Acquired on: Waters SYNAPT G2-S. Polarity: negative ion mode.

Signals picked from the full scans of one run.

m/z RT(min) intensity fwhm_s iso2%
330.914 2.82 4.5e2 41 -
533.833 2.82 2.1e2 20 -
360.973 2.82 1.9e2 22 -
592.872 2.83 7.3e2 17 -
407.849 2.83 5.9e2 6 -
611.813 2.83 2.0e2 10 -
281.854 2.83 2.0e2 19 -
160.923 2.85 3.9e2 18 -
475.835 2.85 3.4e2 17 -
417.843 2.85 3.1e2 45 -
227.884 2.85 2.7e2 34 -
562.897 2.85 2.2e2 28 -
716.815 2.85 2.2e2 6 -
453.925 2.87 4.2e2 11 -
317.879 2.87 3.1e2 37 -
320.923 2.87 2.2e2 7 -
376.881 2.88 4.1e2 31 -
351.251 2.88 2.3e2 18 -
738.802 2.88 2.2e2 5 -
180.913 2.88 2.2e2 15 -
752.718 2.88 1.6e2 11 -
102.949 2.88 1.3e2 6 -
460.837 2.90 4.3e2 32 -
628.781 2.90 3.3e2 12 -
322.912 2.90 3.1e2 23 -
170.944 2.90 3.1e2 24 -
496.886 2.90 2.5e2 21 -
160.978 2.90 1.4e2 6 -
508.874 2.92 4.0e2 8 -
244.877 2.92 2.7e2 34 -
384.890 2.92 2.0e2 9 -
396.890 2.92 2.0e2 9 -
480.850 2.92 2.0e2 11 -
822.787 2.92 1.9e2 14 -
716.754 2.92 1.9e2 22 -
422.812 2.92 1.8e2 10 -
461.803 2.92 1.4e2 15 -
434.915 2.94 6.3e2 39 -
290.886 2.94 4.6e2 14 -
556.877 2.94 2.0e2 22 -
440.851 2.94 1.9e2 15 -
330.840 2.94 1.8e2 8 -
508.840 2.94 1.8e2 7 -
748.720 2.94 1.5e2 9 -
300.905 2.96 3.2e2 27 -
150.938 2.96 3.1e2 55 -
408.856 2.96 2.8e2 19 -
332.878 2.96 2.4e2 14 -
716.804 2.96 2.0e2 15 -
300.901 2.98 3.7e2 8 -
245.878 2.98 3.1e2 12 -
162.968 2.98 3.0e2 31 -
633.792 2.98 2.8e2 12 -
324.897 2.98 2.2e2 12 -
656.778 2.98 1.6e2 12 -
238.872 3.00 3.0e2 15 -
390.892 3.00 3.0e2 42 -
624.841 3.00 2.3e2 16 -
379.854 3.00 2.3e2 5 -
612.812 3.00 2.2e2 8 -
410.859 3.00 1.9e2 6 -
550.835 3.02 4.1e2 11 -
376.904 3.02 3.9e2 35 -
290.890 3.02 3.6e2 17 -
494.909 3.02 3.6e2 18 -
702.783 3.02 3.5e2 46 -
254.906 3.02 2.6e2 9 -
181.975 3.02 2.1e2 13 -
700.773 3.02 1.9e2 6 -
456.898 3.03 7.1e2 19 -
218.982 3.03 3.2e2 93 -
308.891 3.03 3.2e2 21 -
246.919 3.03 3.0e2 23 -
176.961 3.03 3.0e2 19 -
570.891 3.03 2.0e2 10 -
86.977 3.03 1.7e2 20 -
786.735 3.03 1.7e2 10 -
718.751 3.03 1.6e2 8 -
732.818 3.03 1.4e2 15 -
256.237 3.05 1.9e2 6 -
358.940 3.05 1.9e2 11 -
365.887 3.07 2.6e2 33 -
182.955 3.07 2.1e2 12 -
102.949 3.07 2.0e2 12 -
520.864 3.07 1.8e2 10 -
372.902 3.08 3.4e2 32 -
557.789 3.08 2.9e2 33 -
178.050 3.08 2.6e2 15 -
499.786 3.08 2.4e2 13 -
543.822 3.08 2.3e2 24 -
490.804 3.10 2.9e2 21 -
458.879 3.12 3.7e2 20 -
252.937 3.12 2.2e2 15 -
570.844 3.12 1.8e2 10 -
194.939 3.12 1.6e2 18 -
594.862 3.12 1.5e2 9 -
384.878 3.15 2.5e2 10 -
286.844 3.15 2.4e2 57 -
519.869 3.15 2.3e2 17 -
234.870 3.15 2.2e2 14 -
